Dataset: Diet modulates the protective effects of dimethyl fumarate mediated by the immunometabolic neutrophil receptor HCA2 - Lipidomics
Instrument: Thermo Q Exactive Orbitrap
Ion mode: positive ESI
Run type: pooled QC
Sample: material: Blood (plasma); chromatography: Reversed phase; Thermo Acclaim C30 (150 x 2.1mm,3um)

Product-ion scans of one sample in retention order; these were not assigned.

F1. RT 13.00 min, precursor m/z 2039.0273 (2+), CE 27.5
<peaks>
507.3034 ... 57
605.5547 ... 126
606.5579 ... 60
627.5338 ... 553
628.5380 ... 215
650.5878 ... 264
651.5897 ... 130
751.5254 ... 547
752.5242 ... 210
774.5773 ... 279
775.5852 ... 123
810.6013 ... 999
811.6037 ... 445
812.6049 ... 96
833.6552 ... 312
834.6548 ... 141
1598.1937 ... 114
1599.2234 ... 62
</peaks>

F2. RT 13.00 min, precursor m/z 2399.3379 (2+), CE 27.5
<peaks>
396.0024 ... 50
522.5367 ... 49
523.8866 ... 52
605.5511 ... 105
627.5341 ... 334
628.5489 ... 85
650.5906 ... 123
751.5268 ... 399
752.5356 ... 202
774.5840 ... 200
810.5994 ... 999
811.6025 ... 303
812.6129 ... 96
833.6555 ... 119
861.9642 ... 76
1598.1992 ... 77
2110.6697 ... 68
2478.3501 ... 70
</peaks>

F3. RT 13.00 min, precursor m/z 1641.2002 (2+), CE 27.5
<peaks>
285.6058 ... 67
605.5503 ... 124
627.5361 ... 588
628.5365 ... 151
650.5880 ... 219
738.0406 ... 95
751.5322 ... 565
752.5334 ... 132
774.5822 ... 181
810.5999 ... 999
811.5998 ... 508
</peaks>

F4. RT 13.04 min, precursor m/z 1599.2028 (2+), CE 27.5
<peaks>
467.2532 ... 30
605.4526 ... 11
605.5516 ... 224
606.5561 ... 115
627.5342 ... 778
627.6399 ... 17
628.5369 ... 446
751.5271 ... 646
752.5305 ... 421
753.5256 ... 13
788.6121 ... 40
802.6318 ... 32
803.6375 ... 14
810.6006 ... 999
811.6039 ... 760
812.6072 ... 23
1599.2024 ... 56
2790.9817 ... 13
</peaks>

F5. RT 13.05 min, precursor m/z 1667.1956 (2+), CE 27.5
<peaks>
467.2603 ... 25
514.5729 ... 26
531.3664 ... 27
559.2343 ... 26
605.5509 ... 175
606.5550 ... 77
627.5345 ... 554
627.6253 ... 21
628.5380 ... 270
650.5947 ... 29
751.5276 ... 531
752.5293 ... 304
810.6000 ... 999
811.6041 ... 674
928.2799 ... 28
1128.0675 ... 36
1155.2825 ... 34
1599.2173 ... 77
</peaks>

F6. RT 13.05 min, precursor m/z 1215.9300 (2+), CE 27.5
<peaks>
198.0893 ... 48
605.5530 ... 262
606.5568 ... 70
627.5347 ... 735
628.5380 ... 203
650.5860 ... 999
651.5950 ... 314
751.5275 ... 595
752.5295 ... 184
774.5792 ... 805
775.5826 ... 285
810.5997 ... 754
811.6066 ... 254
833.6519 ... 331
834.6625 ... 148
1001.4688 ... 41
1180.7528 ... 39
2387.2148 ... 41
</peaks>

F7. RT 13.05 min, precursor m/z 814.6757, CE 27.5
<peaks>
86.0967 ... 45
91.9510 ... 17
125.0004 ... 13
184.0741 ... 999
185.0773 ... 43
186.0786 ... 21
</peaks>

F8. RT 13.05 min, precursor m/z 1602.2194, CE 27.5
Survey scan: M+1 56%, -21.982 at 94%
<peaks>
124.9997 ... 26
146.9823 ... 135
184.0739 ... 999
185.0778 ... 96
198.0895 ... 36
588.8040 ... 23
606.5579 ... 37
607.5573 ... 25
627.5339 ... 60
628.5421 ... 99
629.5413 ... 70
630.5421 ... 38
752.5358 ... 36
753.5320 ... 44
777.2081 ... 28
810.6064 ... 28
811.6039 ... 47
812.6097 ... 60
</peaks>

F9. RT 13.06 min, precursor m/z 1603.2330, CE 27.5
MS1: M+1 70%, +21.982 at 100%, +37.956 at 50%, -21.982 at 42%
<peaks>
112.1378 ... 15
117.7745 ... 16
125.0004 ... 27
136.3071 ... 18
140.1857 ... 25
146.9814 ... 101
184.0740 ... 999
185.0773 ... 70
198.0894 ... 39
282.9373 ... 27
627.5311 ... 56
628.5360 ... 58
1551.6755 ... 40
</peaks>

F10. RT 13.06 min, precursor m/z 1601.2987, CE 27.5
<peaks>
146.9823 ... 328
184.0739 ... 999
185.0774 ... 88
198.0894 ... 50
605.5530 ... 70
606.5563 ... 106
607.5598 ... 65
627.5389 ... 164
628.5384 ... 243
629.5398 ... 189
751.5292 ... 63
752.5298 ... 124
753.5347 ... 114
754.5465 ... 37
810.6011 ... 59
811.6060 ... 130
812.6086 ... 140
813.6162 ... 56
</peaks>

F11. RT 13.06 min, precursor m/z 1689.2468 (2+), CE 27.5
<peaks>
265.2556 ... 120
414.9568 ... 139
627.5362 ... 489
650.5880 ... 999
751.5276 ... 655
774.5788 ... 697
810.5981 ... 930
811.6116 ... 262
833.6549 ... 852
1431.7406 ... 202
</peaks>

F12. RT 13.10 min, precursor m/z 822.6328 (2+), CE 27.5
<peaks>
124.9998 ... 31
146.9817 ... 38
184.0739 ... 999
504.2894 ... 11
617.5504 ... 20
639.5349 ... 73
763.5326 ... 26
1617.8459 ... 13
</peaks>

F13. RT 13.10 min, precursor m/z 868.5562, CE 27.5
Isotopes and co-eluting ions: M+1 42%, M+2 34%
<peaks>
86.0967 ... 387
91.9497 ... 320
146.9822 ... 999
184.0742 ... 139
229.7607 ... 78
353.4312 ... 88
572.9501 ... 96
605.5496 ... 221
627.5350 ... 819
668.2154 ... 90
751.5236 ... 319
778.4276 ... 82
810.5959 ... 263
</peaks>

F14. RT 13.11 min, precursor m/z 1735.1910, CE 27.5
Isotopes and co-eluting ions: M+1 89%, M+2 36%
<peaks>
146.9819 ... 741
154.1108 ... 170
160.0476 ... 156
280.8275 ... 208
335.8913 ... 233
376.0097 ... 267
605.5553 ... 356
627.5381 ... 937
628.5448 ... 345
751.5268 ... 819
752.5363 ... 465
810.6023 ... 999
811.6047 ... 329
1530.3763 ... 315
</peaks>

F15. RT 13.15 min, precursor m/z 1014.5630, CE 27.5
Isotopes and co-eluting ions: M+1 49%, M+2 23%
<peaks>
86.0968 ... 313
91.9535 ... 341
140.1595 ... 106
146.9821 ... 999
605.5525 ... 296
627.5335 ... 791
751.5236 ... 672
810.6022 ... 869
836.3425 ... 155
</peaks>

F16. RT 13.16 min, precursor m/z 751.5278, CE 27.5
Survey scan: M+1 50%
<peaks>
91.9512 ... 549
146.9821 ... 999
494.6648 ... 144
627.5331 ... 284
</peaks>

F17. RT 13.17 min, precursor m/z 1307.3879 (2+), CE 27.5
<peaks>
218.0700 ... 265
230.6720 ... 259
334.2887 ... 311
381.5952 ... 300
383.2765 ... 272
445.3748 ... 297
474.2643 ... 331
520.9299 ... 281
619.7820 ... 437
627.5356 ... 796
628.5355 ... 380
639.2872 ... 361
751.5242 ... 683
810.6047 ... 999
811.5991 ... 546
2102.4888 ... 414
2167.8289 ... 419
</peaks>

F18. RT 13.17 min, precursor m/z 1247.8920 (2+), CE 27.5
<peaks>
199.2895 ... 371
204.4031 ... 357
299.8062 ... 574
302.8198 ... 469
410.6598 ... 509
485.8775 ... 523
544.0709 ... 524
627.5338 ... 902
653.8267 ... 555
658.6224 ... 595
685.3142 ... 607
738.7963 ... 656
751.5232 ... 742
810.6079 ... 999
1366.8409 ... 699
1497.9341 ... 761
1803.0492 ... 631
</peaks>

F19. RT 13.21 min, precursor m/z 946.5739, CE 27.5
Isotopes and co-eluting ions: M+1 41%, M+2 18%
<peaks>
86.0966 ... 386
91.9531 ... 476
105.8785 ... 71
146.9821 ... 999
512.5491 ... 82
514.1406 ... 80
605.5522 ... 317
627.5328 ... 699
634.4662 ... 90
751.5204 ... 362
810.5956 ... 394
</peaks>

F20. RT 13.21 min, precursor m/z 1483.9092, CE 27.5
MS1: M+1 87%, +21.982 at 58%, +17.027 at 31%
<peaks>
105.0021 ... 280
126.0558 ... 234
138.0557 ... 325
144.1679 ... 229
144.8302 ... 209
146.9822 ... 330
180.2221 ... 198
186.0768 ... 643
204.0871 ... 999
205.0918 ... 291
253.2168 ... 240
262.2542 ... 999
263.2574 ... 282
412.8654 ... 224
526.7920 ... 255
1356.1333 ... 236
</peaks>

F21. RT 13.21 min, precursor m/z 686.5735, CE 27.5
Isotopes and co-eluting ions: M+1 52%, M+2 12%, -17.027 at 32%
<peaks>
72.9351 ... 108
91.9524 ... 999
339.2875 ... 142
369.4365 ... 129
589.2676 ... 132
</peaks>

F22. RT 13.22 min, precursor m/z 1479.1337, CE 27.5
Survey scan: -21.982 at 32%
<peaks>
110.9211 ... 203
110.9555 ... 187
146.9821 ... 999
181.9543 ... 217
188.0073 ... 217
213.2321 ... 233
421.6599 ... 219
490.3429 ... 215
500.8100 ... 268
540.5762 ... 273
627.5313 ... 674
1171.7776 ... 473
</peaks>

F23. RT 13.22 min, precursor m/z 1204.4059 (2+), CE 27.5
<peaks>
190.0059 ... 123
216.0148 ... 188
281.1755 ... 166
314.2927 ... 181
425.8871 ... 176
462.5547 ... 172
469.2729 ... 185
605.5527 ... 275
627.5346 ... 773
628.5352 ... 251
751.5307 ... 816
752.5387 ... 359
810.5972 ... 999
811.6067 ... 409
1311.3657 ... 218
</peaks>

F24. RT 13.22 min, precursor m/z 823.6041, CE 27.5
<peaks>
86.0967 ... 49
91.9515 ... 29
104.1074 ... 11
125.0004 ... 14
146.9823 ... 19
184.0739 ... 999
185.0775 ... 95
</peaks>

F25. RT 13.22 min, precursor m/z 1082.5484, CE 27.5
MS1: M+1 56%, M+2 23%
<peaks>
86.0966 ... 414
91.9501 ... 814
146.9825 ... 999
490.7490 ... 219
605.5470 ... 233
627.5316 ... 785
751.5199 ... 654
810.5958 ... 730
932.6957 ... 211
1000.9323 ... 244
</peaks>

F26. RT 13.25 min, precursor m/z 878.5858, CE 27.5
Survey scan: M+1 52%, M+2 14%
<peaks>
71.0733 ... 22
81.0701 ... 17
83.0859 ... 15
86.0967 ... 310
91.9485 ... 25
91.9543 ... 24
95.0859 ... 17
146.9822 ... 999
164.9929 ... 22
265.2534 ... 21
467.2541 ... 39
526.3324 ... 14
605.5518 ... 287
627.4286 ... 19
627.5342 ... 733
666.6471 ... 14
751.5269 ... 394
810.6013 ... 290
</peaks>

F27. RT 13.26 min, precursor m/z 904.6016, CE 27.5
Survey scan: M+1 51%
<peaks>
64.0475 ... 16
75.1072 ... 19
81.0699 ... 17
86.0967 ... 331
91.9490 ... 56
109.1023 ... 19
113.9874 ... 17
146.9822 ... 999
182.7948 ... 18
188.0086 ... 28
493.2719 ... 37
571.6861 ... 23
631.5675 ... 279
653.5498 ... 785
777.5416 ... 432
831.3309 ... 23
836.6149 ... 256
</peaks>

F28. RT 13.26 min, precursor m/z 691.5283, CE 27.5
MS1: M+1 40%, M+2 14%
<peaks>
70.0130 ... 65
91.9491 ... 252
204.1892 ... 77
205.1253 ... 88
237.0876 ... 90
280.2697 ... 75
299.8311 ... 85
339.2881 ... 170
691.5280 ... 999
</peaks>

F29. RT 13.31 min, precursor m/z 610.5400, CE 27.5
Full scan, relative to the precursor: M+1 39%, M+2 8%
<peaks>
87.8790 ... 8
91.9504 ... 31
91.9557 ... 9
206.9953 ... 9
299.2597 ... 21
346.3333 ... 15
368.3196 ... 12
428.1981 ... 8
429.2012 ... 8
610.5418 ... 999
</peaks>

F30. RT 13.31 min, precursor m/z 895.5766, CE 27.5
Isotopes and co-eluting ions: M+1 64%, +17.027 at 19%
<peaks>
86.0967 ... 388
91.9495 ... 406
146.9823 ... 999
262.0896 ... 144
605.5510 ... 399
627.5298 ... 482
633.3411 ... 163
751.5259 ... 251
757.1381 ... 145
810.5948 ... 430
852.2180 ... 161
</peaks>

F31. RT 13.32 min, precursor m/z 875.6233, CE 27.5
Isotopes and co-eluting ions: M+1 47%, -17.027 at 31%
<peaks>
69.0704 ... 50
86.0968 ... 274
91.9484 ... 110
91.9545 ... 152
130.0860 ... 48
146.9823 ... 204
184.0740 ... 125
211.2534 ... 49
228.2586 ... 45
267.0349 ... 55
396.1472 ... 60
448.9009 ... 60
624.5716 ... 999
748.5640 ... 494
807.6320 ... 159
</peaks>

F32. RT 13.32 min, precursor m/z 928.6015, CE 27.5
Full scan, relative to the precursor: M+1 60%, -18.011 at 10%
<peaks>
86.0967 ... 249
91.9500 ... 343
105.9197 ... 110
146.9819 ... 417
243.1174 ... 88
677.5485 ... 999
801.5361 ... 209
860.6168 ... 116
</peaks>

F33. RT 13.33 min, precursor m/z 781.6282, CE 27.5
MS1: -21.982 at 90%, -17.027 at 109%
<peaks>
62.9114 ... 26
73.9398 ... 38
75.8954 ... 29
81.9960 ... 32
86.0968 ... 75
91.9514 ... 144
119.9955 ... 34
146.9818 ... 84
173.9618 ... 35
184.0740 ... 999
185.0773 ... 110
438.4407 ... 34
461.7856 ... 37
598.4893 ... 53
779.6710 ... 46
781.6346 ... 54
</peaks>

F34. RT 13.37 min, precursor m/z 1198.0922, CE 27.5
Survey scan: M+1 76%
<peaks>
91.9509 ... 22
609.5355 ... 24
610.5416 ... 999
611.5453 ... 29
</peaks>

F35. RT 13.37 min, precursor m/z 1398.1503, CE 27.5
<peaks>
146.9822 ... 999
193.8570 ... 80
299.9219 ... 69
605.5523 ... 408
627.5326 ... 939
751.5287 ... 574
810.6059 ... 465
852.8307 ... 78
975.8010 ... 76
1075.7423 ... 75
1169.8931 ... 79
1367.7887 ... 91
</peaks>

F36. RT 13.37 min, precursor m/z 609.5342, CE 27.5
<peaks>
56.0059 ... 26
91.9521 ... 255
177.0092 ... 33
609.5355 ... 999
</peaks>

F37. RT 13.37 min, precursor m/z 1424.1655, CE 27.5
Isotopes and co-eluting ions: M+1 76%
<peaks>
99.9796 ... 94
146.9820 ... 993
276.1459 ... 95
596.3113 ... 103
622.7570 ... 113
631.5643 ... 182
653.5503 ... 999
777.5389 ... 445
836.6119 ... 464
1336.8716 ... 123
</peaks>

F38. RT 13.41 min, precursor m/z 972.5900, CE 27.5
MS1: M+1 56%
<peaks>
86.0969 ... 194
91.9510 ... 557
91.9772 ... 158
146.9824 ... 999
199.9969 ... 167
225.1225 ... 164
348.1219 ... 219
460.3455 ... 190
631.5648 ... 244
653.5482 ... 532
719.0389 ... 196
777.5372 ... 515
836.6199 ... 230
</peaks>

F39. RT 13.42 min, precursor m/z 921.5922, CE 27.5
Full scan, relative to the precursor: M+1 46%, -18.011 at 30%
<peaks>
69.0396 ... 341
79.0360 ... 308
83.9525 ... 301
84.9713 ... 365
91.9527 ... 417
146.9819 ... 787
295.7816 ... 374
337.3593 ... 372
653.5482 ... 999
</peaks>

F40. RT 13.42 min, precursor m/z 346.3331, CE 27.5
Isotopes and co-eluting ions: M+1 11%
<peaks>
57.0341 ... 105
67.0546 ... 97
69.0703 ... 122
81.0700 ... 121
84.0921 ... 71
91.9493 ... 143
95.0860 ... 121
96.0922 ... 59
97.1011 ... 77
121.1016 ... 134
135.1172 ... 109
136.1240 ... 56
161.1060 ... 58
194.1013 ... 61
194.1811 ... 57
233.8010 ... 57
254.2879 ... 65
346.3342 ... 999
</peaks>

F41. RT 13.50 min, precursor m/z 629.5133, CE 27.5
<peaks>
85.8851 ... 91
91.9497 ... 265
91.9550 ... 95
121.0646 ... 94
164.2148 ... 87
252.2702 ... 180
262.2542 ... 381
263.2573 ... 307
264.2699 ... 999
265.2724 ... 610
374.0374 ... 114
629.5208 ... 481
</peaks>

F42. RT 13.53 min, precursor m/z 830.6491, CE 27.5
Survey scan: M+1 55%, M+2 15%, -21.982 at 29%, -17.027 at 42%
<peaks>
86.9936 ... 8
91.9487 ... 26
91.9547 ... 19
132.8330 ... 10
184.0748 ... 27
201.1132 ... 9
281.0054 ... 10
461.2289 ... 9
694.9919 ... 12
755.6162 ... 11
830.6517 ... 999
</peaks>

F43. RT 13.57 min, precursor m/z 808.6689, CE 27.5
<peaks>
86.0967 ... 318
91.9508 ... 204
128.0978 ... 46
146.9823 ... 679
184.0740 ... 999
262.2542 ... 177
264.2690 ... 404
269.9933 ... 52
463.1950 ... 53
498.5494 ... 49
561.4084 ... 57
603.5345 ... 78
624.5795 ... 61
625.5025 ... 120
625.5757 ... 232
749.5655 ... 85
</peaks>

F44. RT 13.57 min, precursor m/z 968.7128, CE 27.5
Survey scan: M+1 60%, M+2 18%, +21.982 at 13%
<peaks>
91.9497 ... 999
97.9954 ... 260
102.0998 ... 285
107.0854 ... 401
219.1753 ... 495
272.1454 ... 304
287.1272 ... 379
361.2740 ... 784
549.1329 ... 311
</peaks>

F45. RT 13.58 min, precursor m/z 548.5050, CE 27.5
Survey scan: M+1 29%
<peaks>
55.9916 ... 246
91.9531 ... 999
106.8995 ... 286
125.8424 ... 295
161.1024 ... 354
222.1207 ... 315
228.0881 ... 351
443.7187 ... 415
446.4554 ... 387
</peaks>

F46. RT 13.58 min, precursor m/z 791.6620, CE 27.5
<peaks>
70.0450 ... 25
86.0968 ... 52
91.9476 ... 40
91.9538 ... 80
184.0739 ... 999
185.0775 ... 372
186.0781 ... 288
187.0818 ... 29
206.2258 ... 25
250.2545 ... 35
262.2539 ... 181
263.2569 ... 84
264.2695 ... 269
265.2730 ... 144
282.2791 ... 32
504.8182 ... 36
613.6140 ... 27
640.8994 ... 28
</peaks>

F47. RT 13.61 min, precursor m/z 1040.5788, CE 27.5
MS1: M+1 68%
<peaks>
75.0055 ... 188
86.0966 ... 342
91.9521 ... 945
146.9824 ... 637
653.5457 ... 999
777.5381 ... 673
836.6139 ... 545
</peaks>

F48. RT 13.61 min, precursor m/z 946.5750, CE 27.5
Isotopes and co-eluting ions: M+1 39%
<peaks>
86.0971 ... 296
91.9540 ... 633
146.9828 ... 999
405.3215 ... 269
452.8923 ... 271
611.6542 ... 253
624.9805 ... 291
627.5333 ... 688
630.6989 ... 243
751.5245 ... 444
810.5776 ... 341
927.9747 ... 297
</peaks>

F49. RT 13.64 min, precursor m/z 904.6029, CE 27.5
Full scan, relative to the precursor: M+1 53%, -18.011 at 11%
<peaks>
67.0448 ... 23
81.0703 ... 32
86.0967 ... 395
91.9497 ... 102
95.0859 ... 26
146.9822 ... 999
181.9375 ... 23
436.9724 ... 24
465.2364 ... 38
631.5670 ... 283
640.2670 ... 36
653.5494 ... 876
777.5439 ... 421
836.6171 ... 298
</peaks>

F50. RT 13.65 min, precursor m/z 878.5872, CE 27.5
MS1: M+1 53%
<peaks>
86.0965 ... 295
91.9523 ... 171
137.9570 ... 56
146.9822 ... 999
178.8234 ... 60
184.0726 ... 61
303.7563 ... 59
411.4825 ... 60
538.5936 ... 69
605.5530 ... 283
627.5317 ... 834
751.5256 ... 382
810.5904 ... 231
</peaks>

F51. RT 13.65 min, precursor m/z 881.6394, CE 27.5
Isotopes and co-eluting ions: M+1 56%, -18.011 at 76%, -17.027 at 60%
<peaks>
91.9506 ... 999
112.0286 ... 245
209.1995 ... 292
268.1695 ... 250
284.1726 ... 255
323.1608 ... 233
577.5136 ... 286
</peaks>

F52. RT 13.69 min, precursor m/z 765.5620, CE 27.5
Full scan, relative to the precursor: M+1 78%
<peaks>
58.0423 ... 224
63.0945 ... 223
91.9495 ... 928
96.0046 ... 241
146.0608 ... 354
184.0753 ... 387
203.1178 ... 721
235.0904 ... 999
236.0977 ... 473
249.8626 ... 283
438.0068 ... 278
471.6682 ... 299
607.4598 ... 313
709.4985 ... 636
721.6807 ... 302
740.7491 ... 282
</peaks>

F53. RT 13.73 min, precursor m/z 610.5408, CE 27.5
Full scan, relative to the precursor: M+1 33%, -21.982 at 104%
<peaks>
54.0804 ... 172
91.9501 ... 608
182.0329 ... 220
215.8826 ... 221
610.5370 ... 999
</peaks>

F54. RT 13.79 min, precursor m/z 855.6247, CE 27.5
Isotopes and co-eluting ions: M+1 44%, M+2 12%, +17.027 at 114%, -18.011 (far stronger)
<peaks>
91.9525 ... 999
128.9288 ... 241
184.0741 ... 268
342.0629 ... 249
364.9722 ... 290
</peaks>

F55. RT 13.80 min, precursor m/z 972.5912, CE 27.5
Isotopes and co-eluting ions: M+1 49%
<peaks>
86.0968 ... 368
91.9504 ... 999
146.9826 ... 817
193.8601 ... 221
194.7802 ... 212
234.8246 ... 227
246.9088 ... 274
247.9094 ... 256
253.7766 ... 254
313.9658 ... 252
347.4306 ... 255
441.9639 ... 334
631.5724 ... 322
653.5462 ... 739
722.0310 ... 292
777.5375 ... 308
</peaks>

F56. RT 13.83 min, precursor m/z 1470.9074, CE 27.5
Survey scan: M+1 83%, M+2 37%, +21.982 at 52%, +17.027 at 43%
<peaks>
126.0554 ... 253
138.0553 ... 190
144.0659 ... 234
167.0346 ... 27
168.0660 ... 102
186.0766 ... 512
197.0450 ... 24
204.0872 ... 999
252.2692 ... 62
264.2692 ... 785
282.2802 ... 92
290.0876 ... 141
308.0990 ... 23
366.1401 ... 38
600.6085 ... 68
602.6269 ... 23
618.6203 ... 143
780.6699 ... 24
</peaks>

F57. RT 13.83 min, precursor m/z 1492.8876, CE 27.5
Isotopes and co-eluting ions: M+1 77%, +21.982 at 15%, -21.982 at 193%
<peaks>
568.1822 ... 10
982.7206 ... 101
1185.7993 ... 999
1186.0547 ... 16
1186.1987 ... 18
1186.7854 ... 11
1448.9066 ... 45
</peaks>

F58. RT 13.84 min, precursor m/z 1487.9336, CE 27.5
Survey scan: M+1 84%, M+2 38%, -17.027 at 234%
<peaks>
126.0555 ... 187
138.0553 ... 156
144.0660 ... 170
167.0346 ... 24
168.0661 ... 65
186.0766 ... 509
197.0464 ... 19
204.0872 ... 999
252.2687 ... 35
264.2693 ... 581
282.2797 ... 64
290.0876 ... 130
308.0970 ... 19
366.1397 ... 46
600.6053 ... 71
602.6244 ... 20
618.6211 ... 171
780.6711 ... 36
</peaks>

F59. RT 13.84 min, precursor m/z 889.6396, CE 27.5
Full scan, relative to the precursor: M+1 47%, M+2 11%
<peaks>
86.0966 ... 265
91.9480 ... 109
91.9533 ... 151
146.9824 ... 216
385.7688 ... 58
626.5182 ... 58
638.5860 ... 999
680.4539 ... 60
762.5766 ... 486
811.5211 ... 57
821.6487 ... 94
</peaks>

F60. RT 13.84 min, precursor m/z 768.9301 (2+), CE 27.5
<peaks>
111.8524 ... 44
120.0038 ... 61
131.7562 ... 73
132.9873 ... 62
146.5111 ... 47
161.9567 ... 47
173.7400 ... 49
184.0738 ... 454
264.0479 ... 51
352.0627 ... 716
394.4098 ... 48
662.2425 ... 56
736.8644 ... 48
768.9235 ... 198
1185.5548 ... 60
1185.7994 ... 999
1186.8121 ... 226
1514.8350 ... 100
</peaks>

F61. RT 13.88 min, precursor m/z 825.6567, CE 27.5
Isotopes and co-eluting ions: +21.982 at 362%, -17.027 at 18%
<peaks>
71.0607 ... 24
86.0969 ... 62
91.9535 ... 95
100.1288 ... 26
108.9724 ... 28
146.9826 ... 148
184.0739 ... 999
185.0775 ... 155
404.4546 ... 37
451.6550 ... 30
</peaks>

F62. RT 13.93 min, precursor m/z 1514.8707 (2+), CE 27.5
<peaks>
232.3697 ... 51
303.2957 ... 52
352.0622 ... 83
460.7415 ... 70
612.9373 ... 69
982.7171 ... 77
1185.7946 ... 999
1293.7817 ... 142
1496.8419 ... 107
1514.8645 ... 153
1535.8590 ... 84
</peaks>

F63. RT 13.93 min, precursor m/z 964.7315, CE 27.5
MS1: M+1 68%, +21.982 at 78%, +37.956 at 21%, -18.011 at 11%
<peaks>
101.0913 ... 295
195.8577 ... 298
282.2803 ... 306
300.2888 ... 358
318.2996 ... 338
350.7793 ... 332
350.8336 ... 294
544.0967 ... 295
622.6139 ... 999
889.4553 ... 315
909.8622 ... 422
</peaks>

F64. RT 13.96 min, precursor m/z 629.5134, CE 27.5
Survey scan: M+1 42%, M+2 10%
<peaks>
91.9528 ... 719
155.1295 ... 205
236.1070 ... 206
451.1520 ... 232
629.5090 ... 999
</peaks>

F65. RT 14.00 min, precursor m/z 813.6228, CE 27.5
<peaks>
86.0968 ... 42
91.9490 ... 23
91.9552 ... 14
125.0003 ... 13
184.0739 ... 999
185.0774 ... 65
222.0155 ... 11
</peaks>

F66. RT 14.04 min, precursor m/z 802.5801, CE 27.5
<peaks>
86.0966 ... 40
91.9505 ... 13
125.0000 ... 16
184.0740 ... 999
</peaks>

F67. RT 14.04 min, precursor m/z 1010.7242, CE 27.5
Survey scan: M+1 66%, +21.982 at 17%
<peaks>
91.9495 ... 398
105.0710 ... 119
157.0875 ... 99
217.9451 ... 115
219.1745 ... 341
318.3543 ... 105
651.5385 ... 999
</peaks>

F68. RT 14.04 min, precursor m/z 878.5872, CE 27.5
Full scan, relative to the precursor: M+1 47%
<peaks>
86.0966 ... 374
91.9525 ... 590
146.9820 ... 999
184.0739 ... 346
336.9149 ... 142
390.3598 ... 148
440.5180 ... 145
507.9073 ... 144
529.3235 ... 150
605.5500 ... 207
627.5353 ... 711
682.5059 ... 145
737.7983 ... 161
751.5219 ... 399
810.5960 ... 222
855.7158 ... 179
</peaks>

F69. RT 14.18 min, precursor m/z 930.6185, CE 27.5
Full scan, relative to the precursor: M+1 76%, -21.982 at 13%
<peaks>
85.9791 ... 163
86.0969 ... 238
91.9539 ... 623
94.0440 ... 159
120.0955 ... 169
146.9818 ... 739
159.0248 ... 215
235.7899 ... 174
313.9486 ... 160
356.2372 ... 161
358.8868 ... 177
362.3952 ... 163
679.5656 ... 999
803.5572 ... 285
848.5487 ... 335
</peaks>

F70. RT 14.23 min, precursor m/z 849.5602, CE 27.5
<peaks>
60.0810 ... 12
86.0967 ... 41
91.9521 ... 14
125.0002 ... 15
167.9803 ... 14
184.0740 ... 999
185.0775 ... 109
849.5535 ... 33
</peaks>

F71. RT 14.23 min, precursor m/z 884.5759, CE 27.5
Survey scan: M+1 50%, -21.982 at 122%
<peaks>
91.9517 ... 373
243.9965 ... 127
386.0747 ... 99
577.7217 ... 101
672.9807 ... 101
884.5759 ... 999
</peaks>

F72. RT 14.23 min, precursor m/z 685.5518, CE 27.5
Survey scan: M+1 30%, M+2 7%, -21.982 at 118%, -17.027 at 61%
<peaks>
52.9017 ... 237
85.0554 ... 253
91.9532 ... 999
</peaks>

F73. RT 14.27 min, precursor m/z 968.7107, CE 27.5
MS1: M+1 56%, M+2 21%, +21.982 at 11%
<peaks>
91.9539 ... 959
146.9830 ... 306
166.8021 ... 264
279.1383 ... 285
387.2907 ... 999
472.2862 ... 302
</peaks>

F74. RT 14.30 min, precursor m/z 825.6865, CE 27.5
<peaks>
86.0967 ... 87
87.1002 ... 12
91.9512 ... 43
104.1078 ... 15
125.0003 ... 12
146.9823 ... 136
184.0739 ... 999
185.0773 ... 77
428.8554 ... 11
571.1710 ... 12
611.7960 ... 11
619.5701 ... 11
620.5676 ... 25
642.5640 ... 52
766.5663 ... 19
</peaks>
